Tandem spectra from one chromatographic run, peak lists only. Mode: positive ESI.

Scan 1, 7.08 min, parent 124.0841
124.086 (999), 116.973 (98)

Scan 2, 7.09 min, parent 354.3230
331.302 (999), 354.318 (615), 332.305 (404), 338.350 (305), 95.016 (296), 349.312 (225), 313.288 (188), 314.300 (146), 75.027 (110), 117.070 (101), 333.294 (96), 310.312 (83), 149.098 (81), 131.085 (79), 77.003 (78), 339.319 (67), 226.951 (65), 149.080 (63), 101.042 (58), 125.069 (58), 183.174 (58), 324.342 (58), 312.283 (56), 147.105 (54), 313.195 (54), 83.084 (50), 251.013 (50), 135.080 (49)

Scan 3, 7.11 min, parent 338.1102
338.106 (999), 321.315 (525), 336.307 (343), 151.091 (232), 336.164 (222), 207.057 (202), 125.094 (192), 217.039 (182), 319.104 (182), 309.322 (172)

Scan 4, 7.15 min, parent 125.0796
125.081 (999), 84.959 (330), 108.043 (140)

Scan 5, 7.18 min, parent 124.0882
124.088 (999), 107.061 (40), 116.976 (36)

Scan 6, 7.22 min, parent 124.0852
124.088 (999), 123.089 (368), 124.001 (54)

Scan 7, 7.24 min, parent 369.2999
369.296 (999), 268.264 (148), 184.133 (84), 95.086 (74), 181.127 (66), 315.152 (61), 367.374 (61), 196.185 (59), 313.941 (59), 254.243 (56), 86.060 (51), 283.244 (51), 282.269 (43), 302.134 (43)

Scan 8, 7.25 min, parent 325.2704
325.271 (999), 177.114 (99), 97.100 (86), 323.116 (83), 95.013 (75), 110.106 (72), 221.153 (72), 309.191 (69), 197.075 (66), 311.315 (66), 241.150 (63), 303.287 (63), 264.131 (52), 267.195 (52), 307.174 (52), 307.202 (52), 309.290 (47), 173.106 (44)

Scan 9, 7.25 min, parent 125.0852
84.960 (999), 84.941 (416), 115.967 (383)

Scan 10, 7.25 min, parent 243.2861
105.044 (999), 136.020 (870), 207.103 (709), 107.086 (676), 183.957 (676)

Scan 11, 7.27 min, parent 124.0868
124.087 (999), 83.059 (22)

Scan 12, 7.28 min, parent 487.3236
487.328 (999), 313.274 (113), 206.137 (69), 484.247 (61), 99.081 (57), 239.235 (47), 155.009 (44), 215.165 (40), 485.354 (39), 331.194 (37), 333.164 (37), 482.292 (36), 157.123 (34), 215.132 (34), 411.316 (33), 479.939 (32), 299.284 (30), 338.389 (30), 177.106 (29), 181.088 (28), 362.215 (28), 382.283 (28), 469.343 (28), 363.050 (27), 314.279 (26), 216.921 (25), 468.238 (23), 485.101 (22)

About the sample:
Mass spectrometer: impact
Method: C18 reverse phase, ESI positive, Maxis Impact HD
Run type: blank
Study: Malawi Legume Study
Keywords: Stool, metabolomics
